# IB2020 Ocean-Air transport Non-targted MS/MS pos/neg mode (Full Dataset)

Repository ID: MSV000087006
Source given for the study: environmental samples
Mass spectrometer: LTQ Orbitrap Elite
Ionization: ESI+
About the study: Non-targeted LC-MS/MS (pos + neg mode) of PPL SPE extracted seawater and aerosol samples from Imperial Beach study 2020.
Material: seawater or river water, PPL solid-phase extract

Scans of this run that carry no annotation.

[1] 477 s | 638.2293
86.096	4
104.106	21
184.072	100
236.147	4
492.328	6
510.340	12
638.228	2

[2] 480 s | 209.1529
181.100	1
209.152	100

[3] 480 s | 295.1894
179.106	7
193.121	7
221.115	19
235.131	5
239.126	44
253.096	5
253.121	5
267.137	6
277.179	25
295.190	100

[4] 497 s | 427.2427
109.101	44
214.124	100
321.183	46
349.179	44
367.187	73
381.240	45
391.172	55
395.180	52
409.196	69
409.235	49

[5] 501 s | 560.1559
93.069	37
96.080	59
109.101	40
112.112	76
139.111	74
140.106	92
184.073	100
365.087	67
386.220	44
472.099	72

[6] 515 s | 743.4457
53.068	5
66.913	5
135.079	8
170.116	5
184.072	14
540.256	7
590.352	5
707.403	8
725.422	12
743.448	100

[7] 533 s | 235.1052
111.053	19
151.038	52
152.042	3
235.105	100

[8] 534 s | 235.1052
111.053	17
151.038	46
152.041	2
235.105	100

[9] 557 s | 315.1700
114.961	4
115.967	2
153.102	4
154.108	52
155.111	4
170.085	95
171.088	7
181.086	2
186.164	4
315.170	100

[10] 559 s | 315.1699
114.960	3
153.101	3
154.108	32
170.085	63
181.086	2
186.164	3
283.113	2
315.169	100

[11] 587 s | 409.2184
337.197	17
338.200	2
409.217	100

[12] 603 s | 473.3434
473.283	21
473.341	100

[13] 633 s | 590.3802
180.137	87
198.147	17
254.172	5
260.102	3
278.113	52
296.124	26
313.271	43
334.139	35
352.149	100
492.400	12

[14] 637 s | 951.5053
347.093	30
365.103	7
405.134	78
406.138	11
515.259	50
516.262	17
677.310	100
678.313	38
789.450	9
951.501	50

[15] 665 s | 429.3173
359.027	1
429.316	100

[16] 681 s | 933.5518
267.328	8
313.274	19
347.095	12
405.137	24
497.306	35
659.357	100
677.311	17
771.483	8
882.758	8
933.550	92

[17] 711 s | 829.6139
108.010	4
195.099	8
198.975	6
229.144	5
321.239	20
337.271	9
388.286	4
531.362	100
657.502	27
829.614	63

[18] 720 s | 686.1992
91.057	41
167.054	39
225.041	30
239.093	48
299.059	23
355.067	27
357.066	27
359.026	93
360.026	51
361.024	100

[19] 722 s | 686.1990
91.057	36
167.055	35
225.041	25
239.094	40
299.061	19
355.069	27
357.067	29
359.026	74
360.027	42
361.025	100

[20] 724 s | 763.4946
195.002	51
198.973	29
285.242	10
303.230	9
307.221	6
475.382	6
483.250	13
535.281	9
537.368	13
587.459	100

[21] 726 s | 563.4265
106.075	7
178.979	8
185.028	9
194.921	7
195.121	11
311.145	17
433.287	11
456.973	8
484.667	10
563.435	100

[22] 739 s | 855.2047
117.047	6
204.868	5
265.144	6
309.275	5
345.205	9
399.249	12
558.020	5
596.048	5
629.417	29
855.200	100

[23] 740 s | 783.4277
270.984	11
273.179	8
288.995	2
329.026	5
555.218	100
556.221	23
783.425	46

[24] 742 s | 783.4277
270.984	10
273.178	10
288.995	2
329.026	5
555.217	100
556.221	24
557.218	3
783.424	46

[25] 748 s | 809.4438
270.984	17
273.179	6
288.995	3
299.195	10
329.026	10
555.217	100
556.216	5
581.233	53
582.229	4
809.439	65

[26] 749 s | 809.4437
270.985	14
273.179	5
288.995	2
299.194	7
329.026	8
555.218	100
556.220	8
581.233	53
582.237	5
809.441	79

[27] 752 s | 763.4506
195.002	22
198.973	7
285.241	10
286.244	9
325.233	59
326.236	33
327.239	18
535.430	90
536.433	45
537.436	100

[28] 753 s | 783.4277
270.984	11
273.178	10
329.026	6
555.217	100
556.221	28
557.218	7
783.425	48

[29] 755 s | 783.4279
270.984	11
273.178	10
288.995	2
329.026	5
555.217	100
556.220	28
557.218	7
783.424	46

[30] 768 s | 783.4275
270.984	11
273.178	9
288.994	2
329.026	5
555.217	100
556.220	21
783.424	47

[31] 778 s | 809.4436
243.108	3
270.984	17
273.179	11
299.193	10
329.025	13
398.169	4
555.217	100
581.233	63
766.971	3
809.438	76

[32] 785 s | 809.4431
270.984	22
273.178	11
288.993	3
299.193	15
329.025	9
555.217	100
556.220	10
581.233	90
582.235	10
809.440	91

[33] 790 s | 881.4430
270.984	28
288.995	4
321.178	15
323.194	19
329.025	22
603.216	100
604.219	11
605.232	76
606.235	10
881.437	67

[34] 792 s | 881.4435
270.984	29
288.995	6
321.178	15
323.194	16
329.026	17
603.217	100
604.221	24
605.232	75
606.236	14
881.439	63

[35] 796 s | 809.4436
270.984	19
273.179	7
288.995	4
299.193	11
329.024	11
491.875	3
555.218	88
581.233	81
583.421	5
809.439	100

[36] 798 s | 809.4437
270.985	17
273.180	8
288.995	5
299.194	9
329.027	9
555.217	97
581.231	81
581.412	8
583.423	12
809.438	100

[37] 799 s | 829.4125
198.973	3
270.985	10
273.180	3
288.996	3
319.162	13
329.025	9
555.217	100
601.202	12
829.407	28

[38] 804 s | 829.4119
198.973	7
270.984	10
288.995	4
295.189	4
319.164	12
329.026	14
378.667	3
555.217	100
601.202	17
829.409	29

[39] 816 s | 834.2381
167.054	54
225.042	31
239.093	71
299.059	100
300.060	32
301.057	46
355.067	70
356.067	39
357.066	57
359.026	43

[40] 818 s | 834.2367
167.055	54
239.094	100
299.060	99
300.060	37
301.056	44
355.068	80
356.069	40
357.066	67
359.027	43
361.025	42

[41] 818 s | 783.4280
198.972	6
270.984	11
273.179	12
285.240	3
325.233	7
329.025	6
347.217	6
555.217	100
557.415	24
783.424	48

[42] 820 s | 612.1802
91.057	37
167.054	29
239.093	51
241.090	22
285.008	21
299.060	35
301.058	31
355.067	61
356.069	37
357.066	100

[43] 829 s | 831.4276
270.984	19
273.178	9
288.996	4
321.178	10
329.025	13
555.217	100
556.220	17
603.217	59
604.221	13
831.424	72

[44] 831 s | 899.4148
164.165	5
218.801	5
239.167	4
270.983	12
367.064	5
477.827	5
555.216	63
603.218	39
656.627	5
831.424	100

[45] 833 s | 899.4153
148.926	5
270.986	10
345.021	9
380.729	4
555.217	57
603.214	39
723.772	4
752.417	5
831.425	100
841.649	4

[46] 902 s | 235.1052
111.053	17
151.038	46
175.074	3
175.110	3
179.105	7
189.089	3
189.126	3
217.083	4
217.121	4
235.104	100

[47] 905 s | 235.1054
111.053	16
151.038	48
175.074	3
175.111	5
179.106	6
189.090	4
189.126	4
217.085	3
217.120	6
235.104	100
